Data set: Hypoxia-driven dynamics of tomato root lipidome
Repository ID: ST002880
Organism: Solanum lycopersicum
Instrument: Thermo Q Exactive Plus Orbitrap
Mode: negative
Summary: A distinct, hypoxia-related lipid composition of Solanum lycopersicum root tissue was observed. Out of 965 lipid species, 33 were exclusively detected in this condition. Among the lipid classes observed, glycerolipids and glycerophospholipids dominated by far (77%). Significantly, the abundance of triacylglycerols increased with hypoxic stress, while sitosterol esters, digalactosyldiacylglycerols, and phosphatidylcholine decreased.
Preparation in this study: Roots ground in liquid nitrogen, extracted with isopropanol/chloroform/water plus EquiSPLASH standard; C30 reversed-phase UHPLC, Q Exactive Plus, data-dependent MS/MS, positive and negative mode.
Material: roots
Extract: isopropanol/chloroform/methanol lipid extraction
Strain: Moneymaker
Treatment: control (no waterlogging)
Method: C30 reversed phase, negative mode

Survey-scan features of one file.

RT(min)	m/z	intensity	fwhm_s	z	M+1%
2.10	599.340	2.0e5	30	1	54
2.10	507.273	1.7e5	19	-	-
2.10	115.880	1.0e5	10	-	-
2.10	630.266	9.5e4	37	-	-
2.10	367.185	8.9e4	24	-	-
2.12	527.183	5.9e5	22	-	-
2.12	100.925	4.6e5	138	-	-
2.12	515.238	3.1e5	21	-	-
2.12	194.014	3.1e5	24	-	-
2.12	283.001	2.3e5	13	-	-
2.12	396.255	1.8e5	27	-	-
2.12	567.326	1.4e5	29	-	-
2.12	422.230	1.4e5	16	-	-
2.12	538.315	1.1e5	24	-	-
2.12	438.135	9.3e4	27	-	-
2.12	707.377	9.0e4	26	-	-
2.15	463.243	5.2e5	29	1	34
2.15	249.150	1.7e5	26	1	21
2.15	495.194	1.4e5	26	-	-
2.15	421.117	9.0e4	27	-	-
2.15	144.916	8.9e4	39	-	-
2.15	509.248	8.4e4	26	-	-
2.15	504.274	8.2e4	35	-	-
2.18	431.238	2.9e5	30	1	29
2.18	369.243	1.9e5	29	-	-
2.18	461.003	1.8e5	22	-	-
2.18	187.926	9.3e4	69	-	-
2.20	629.263	2.1e5	42	-	-
2.20	559.313	1.3e5	27	-	-
2.20	499.297	1.3e5	27	-	-
2.20	144.928	7.8e4	16	-	-
2.20	393.138	7.8e4	21	-	-
2.23	305.216	6.2e5	35	1	17
2.23	759.445	3.2e5	11	1	56
2.23	611.356	2.4e5	10	1	41
2.23	450.263	1.6e5	18	-	-
2.26	526.315	6.0e5	26	1	34
2.26	441.253	4.8e5	34	1	26
2.26	341.133	1.7e5	19	-	-
2.26	397.239	1.6e5	19	-	-
2.26	458.285	1.0e5	10	-	-
2.26	296.178	8.7e4	29	-	-
2.26	320.169	8.2e4	21	-	-
2.28	115.915	1.3e5	27	-	-
2.28	148.938	1.1e5	114	-	-
2.28	478.155	1.1e5	21	-	-
2.31	549.316	4.0e5	16	1	40
2.31	523.300	1.3e5	14	-	-
2.31	294.216	1.2e5	26	-	-
2.31	461.148	1.2e5	16	-	-
2.31	163.028	1.0e5	30	-	-
2.31	595.322	9.9e4	32	-	-
2.31	164.036	9.5e4	30	-	-
2.31	298.145	9.1e4	18	-	-
2.31	709.299	8.5e4	13	1	43
2.31	364.286	8.4e4	22	-	-
2.34	133.922	6.8e5	18	-	-
2.34	373.169	9.9e4	24	-	-
2.34	455.238	8.0e4	39	-	-
2.36	438.263	6.5e5	22	1	24
2.36	477.152	3.0e5	21	-	-
2.36	322.239	1.3e5	29	-	-
2.36	144.979	7.8e4	48	-	-
2.39	381.201	6.8e5	24	1	27
2.39	449.148	2.8e5	22	1	33
2.39	529.304	1.9e5	34	1	37
2.39	297.244	1.7e5	27	-	-
2.39	259.901	1.3e5	66	-	-
2.39	196.921	1.2e5	377	-	-
2.39	345.165	7.8e4	13	-	-
2.42	363.175	4.5e5	22	1	28
2.42	573.332	9.1e4	11	-	-
2.44	432.166	1.9e5	22	-	-
2.44	353.425	9.1e4	26	-	-
2.44	351.197	8.3e4	29	-	-
2.44	355.185	8.2e4	22	-	-
2.47	571.289	7.7e5	19	1	33
2.47	388.271	1.4e5	24	1	29
2.47	527.195	1.1e5	18	-	-
2.47	631.311	8.9e4	24	-	-
2.50	625.241	8.1e5	27	1	46
2.50	490.209	1.4e5	30	-	-
2.50	565.183	1.1e5	18	1	38
2.50	177.091	9.1e4	26	-	-
2.55	134.893	5.9e5	30	-	-
2.55	115.923	1.2e5	59	-	-
2.60	483.200	3.2e5	26	1	30
2.60	146.922	3.2e5	393	-	-
2.60	529.189	1.5e5	18	1	48
2.60	115.915	1.2e5	30	-	-
2.60	559.285	1.2e5	21	1	32
2.60	115.961	1.1e5	15	-	-
2.60	257.908	1.1e5	15	-	-
2.60	513.243	9.1e4	27	-	-
2.60	201.858	7.7e4	69	-	-
2.60	531.269	7.6e4	14	-	-
2.63	200.858	3.0e5	64	-	-
2.63	304.228	2.4e5	40	-	-
2.63	283.171	2.3e5	13	-	-
2.63	353.194	9.3e4	24	-	-
